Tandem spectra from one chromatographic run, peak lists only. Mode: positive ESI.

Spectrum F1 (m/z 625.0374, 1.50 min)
# strong [above 25% of base peak]
622.0291
# medium [5-25%]
540.0067 623.0323
# weak [below 5%]
331.9549 393.9710 413.9778 415.9746 455.9875 475.9940 477.9897 541.0098 558.0163

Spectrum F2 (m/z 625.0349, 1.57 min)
# strong [above 25% of base peak]
622.0292
# medium [5-25%]
540.0067 623.0331
# weak [below 5%]
331.9552 351.9585 393.9694 413.9750 415.9731 455.9881 475.9959 477.9899 541.0079 558.0179

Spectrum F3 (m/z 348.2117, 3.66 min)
# strong [above 25% of base peak]
184.1695
# medium [5-25%]
84.0792 128.1092
# weak [below 5%]
191.0653 293.1385

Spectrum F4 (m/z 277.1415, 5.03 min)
# strong [above 25% of base peak]
201.0458 219.0575
# medium [5-25%]
173.0498 202.0479
# weak [below 5%]
97.9911 154.0789 165.0490 171.0348 174.0575 175.0320 183.0367 220.0606

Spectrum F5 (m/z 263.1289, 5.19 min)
# strong [above 25% of base peak]
248.1083 263.1293
# medium [5-25%]
106.0652 107.0710 247.0965 249.1038
# weak [below 5%]
261.1079

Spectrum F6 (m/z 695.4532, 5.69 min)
# strong [above 25% of base peak]
695.4547
# medium [5-25%]
123.0422 209.0816 398.2484 437.2106 693.4312

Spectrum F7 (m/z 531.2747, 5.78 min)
# strong [above 25% of base peak]
119.0850
# medium [5-25%]
120.0881 133.0646 263.1273
# weak [below 5%]
91.0537 107.0831 117.0688 118.0853 129.0531 134.0707 135.0801 199.1116 264.1286 437.1993

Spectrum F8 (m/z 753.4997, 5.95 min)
# strong [above 25% of base peak]
753.4980
# medium [5-25%]
437.1993 438.1956
# weak [below 5%]
115.9568 339.1521 379.1752

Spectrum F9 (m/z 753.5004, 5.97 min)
# strong [above 25% of base peak]
437.1949 753.4972
# medium [5-25%]
438.1974
# weak [below 5%]
151.0777 592.9949

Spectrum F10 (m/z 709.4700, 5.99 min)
# strong [above 25% of base peak]
709.4718
# medium [5-25%]
437.1919
# weak [below 5%]
123.0809 253.1483

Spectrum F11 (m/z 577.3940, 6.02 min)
# strong [above 25% of base peak]
577.3940

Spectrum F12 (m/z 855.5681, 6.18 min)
# strong [above 25% of base peak]
855.5615
# medium [5-25%]
437.1992

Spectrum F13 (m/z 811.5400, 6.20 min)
# strong [above 25% of base peak]
811.5391
# weak [below 5%]
181.0843

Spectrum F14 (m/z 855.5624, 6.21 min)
# strong [above 25% of base peak]
855.5649
# medium [5-25%]
855.4499

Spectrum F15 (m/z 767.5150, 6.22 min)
# strong [above 25% of base peak]
767.5126

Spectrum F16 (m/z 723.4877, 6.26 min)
# strong [above 25% of base peak]
723.4865
# weak [below 5%]
223.0942 253.1049

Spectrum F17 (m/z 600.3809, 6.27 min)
# strong [above 25% of base peak]
600.3762
# medium [5-25%]
123.0405 209.0799
# weak [below 5%]
159.1361 255.1151 279.1150 321.1255

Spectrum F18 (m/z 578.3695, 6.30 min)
# strong [above 25% of base peak]
578.3633
# medium [5-25%]
89.0583 123.0415
# weak [below 5%]
133.0872 333.2019 575.3582

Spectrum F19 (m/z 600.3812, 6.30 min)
# strong [above 25% of base peak]
600.3757
# medium [5-25%]
123.0423 133.0869 197.0762 235.1311 336.2557
# weak [below 5%]
89.0592 121.0653 295.1455

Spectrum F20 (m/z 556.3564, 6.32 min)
# strong [above 25% of base peak]
556.3488
# medium [5-25%]
89.0607 311.1477
# weak [below 5%]
157.1026 193.0866 237.1120

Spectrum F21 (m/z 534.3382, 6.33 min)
# strong [above 25% of base peak]
534.3354
# medium [5-25%]
89.0589 123.0422 137.0583
# weak [below 5%]
165.0526

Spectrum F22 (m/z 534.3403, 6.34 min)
# strong [above 25% of base peak]
534.3379
# medium [5-25%]
264.9220 531.3301
# weak [below 5%]
89.0567 123.0400

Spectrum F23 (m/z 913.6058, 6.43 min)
# strong [above 25% of base peak]
913.6061
# weak [below 5%]
913.5135

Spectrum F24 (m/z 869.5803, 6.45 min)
# strong [above 25% of base peak]
869.5845
# weak [below 5%]
251.1260 307.1568

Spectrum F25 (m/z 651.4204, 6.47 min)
# strong [above 25% of base peak]
651.4131
# medium [5-25%]
357.1559
# weak [below 5%]
89.0581 103.0768 123.0806 211.0965 247.0498 649.3860

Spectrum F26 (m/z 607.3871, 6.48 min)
# strong [above 25% of base peak]
607.3836
# medium [5-25%]
89.0586
# weak [below 5%]
103.0756 197.0801 237.1066 605.3480 605.3881

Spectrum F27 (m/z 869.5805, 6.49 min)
# strong [above 25% of base peak]
869.5771
# weak [below 5%]
253.0994 317.0509

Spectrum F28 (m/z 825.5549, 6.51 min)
# strong [above 25% of base peak]
825.5543
# weak [below 5%]
825.4236

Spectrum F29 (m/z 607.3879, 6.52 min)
# strong [above 25% of base peak]
607.3822
# weak [below 5%]
89.0592 137.0576 153.0224 159.1404 167.0689 207.1049 237.1109 459.1794

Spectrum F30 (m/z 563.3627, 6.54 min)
# strong [above 25% of base peak]
563.3582
# medium [5-25%]
133.0867
# weak [below 5%]
80.9473 89.0593 159.1383 191.1296 560.3491

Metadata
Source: Ceratotherium simum simum
Instrument: maXis
Preparation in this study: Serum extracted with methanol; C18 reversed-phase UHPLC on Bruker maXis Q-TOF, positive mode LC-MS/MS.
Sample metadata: treatment: digested; material: serum; extract: methanol
Project: SD Zoo - Rhino serum - 2020
MassIVE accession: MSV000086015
